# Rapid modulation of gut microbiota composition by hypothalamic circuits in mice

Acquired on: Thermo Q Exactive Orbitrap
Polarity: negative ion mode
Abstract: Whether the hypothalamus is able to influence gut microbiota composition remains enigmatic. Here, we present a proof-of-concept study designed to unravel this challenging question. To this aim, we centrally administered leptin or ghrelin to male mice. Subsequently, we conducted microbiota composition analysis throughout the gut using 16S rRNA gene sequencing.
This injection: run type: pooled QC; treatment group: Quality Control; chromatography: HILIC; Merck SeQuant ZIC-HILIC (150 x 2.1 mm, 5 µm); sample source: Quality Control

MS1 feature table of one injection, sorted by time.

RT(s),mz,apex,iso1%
806,165.0760,3.8e4,-
806,91.0415,2.8e4,-
806,213.0889,2.8e4,-
810,273.0201,5.1e5,-
810,292.0722,3.9e5,-
810,816.3080,1.8e5,-
810,75.5269,1.8e5,-
810,333.0596,1.7e5,-
810,78.9584,8.4e4,-
810,549.1751,4.2e4,-
810,91.0346,3.5e4,-
810,243.1713,3.2e4,-
813,386.0334,4.3e5,-
813,370.0888,3.0e5,-
813,319.0911,2.7e5,-
813,317.0105,1.5e5,-
813,255.0098,9.5e4,-
813,296.9817,8.5e4,-
813,310.9322,4.8e4,-
813,271.2277,3.4e4,-
816,241.0122,2.5e5,-
816,138.9861,8.6e4,-
816,228.9828,7.7e4,-
816,213.1250,4.5e4,-
816,190.0552,4.5e4,-
816,312.9294,4.0e4,-
816,145.0154,4.0e4,-
816,170.0833,3.4e4,-
816,163.0412,3.4e4,-
816,143.0726,3.1e4,-
816,283.2642,3.1e4,-
819,161.0579,5.4e5,-
819,262.1043,1.8e5,-
819,232.9318,1.7e5,-
819,303.1309,9.9e4,-
819,227.1407,5.4e4,-
819,243.0625,4.7e4,-
819,187.0731,3.5e4,-
822,606.0744,5.1e5,-
822,273.1204,4.6e5,-
822,248.9220,2.9e5,-
822,175.0258,1.7e5,-
822,540.0525,1.2e5,-
822,182.9981,1.2e5,-
822,90.9868,8.9e4,-
822,319.1261,5.9e4,-
822,96.0100,5.6e4,-
822,454.3043,4.9e4,-
822,173.0577,4.6e4,-
822,208.0549,4.2e4,-
826,218.0788,3.8e5,-
826,259.1045,3.5e5,-
826,154.0522,2.3e4,-
829,322.0446,8.9e4,-
829,435.2365,7.1e4,-
829,152.9971,3.9e4,-
829,85.0047,2.7e4,-
832,91.0274,3.8e5,-
832,254.0154,8.9e4,-
832,232.9447,6.3e4,-
832,451.2702,4.8e4,-
832,114.9912,4.5e4,-
832,199.1097,3.5e4,-
832,156.0063,2.6e4,-
832,208.0000,2.4e4,-
835,71.0139,2.0e5,-
835,188.0686,1.7e5,-
835,155.0474,1.2e5,-
835,140.0132,9.6e4,-
835,197.9639,8.3e4,-
835,109.0420,7.6e4,-
835,130.9586,7.5e4,-
835,142.9830,6.1e4,-
835,125.0006,4.0e4,-
835,269.0882,3.6e4,-
839,232.0942,5.1e5,-
839,292.1149,1.7e5,-
839,376.1476,1.5e5,-
839,159.9664,8.3e4,-
839,221.9033,5.0e4,-
839,62.9853,4.6e4,-
839,162.9835,3.5e4,-
839,174.9478,3.3e4,-
839,299.9187,2.6e4,-
842,158.0582,3.5e5,-
842,164.9581,2.2e5,-
842,121.0307,1.8e5,-
842,174.0029,1.4e5,-
842,172.9588,1.0e5,-
842,248.0778,1.0e5,-
842,66.0097,9.9e4,-
842,181.9482,9.6e4,-
842,82.9546,5.6e4,-
842,233.9305,5.2e4,-
842,188.9338,5.0e4,-
842,113.0499,4.9e4,-
842,194.9251,4.8e4,-
842,447.2752,4.3e4,-
842,224.0416,3.9e4,-
842,145.0882,3.3e4,-
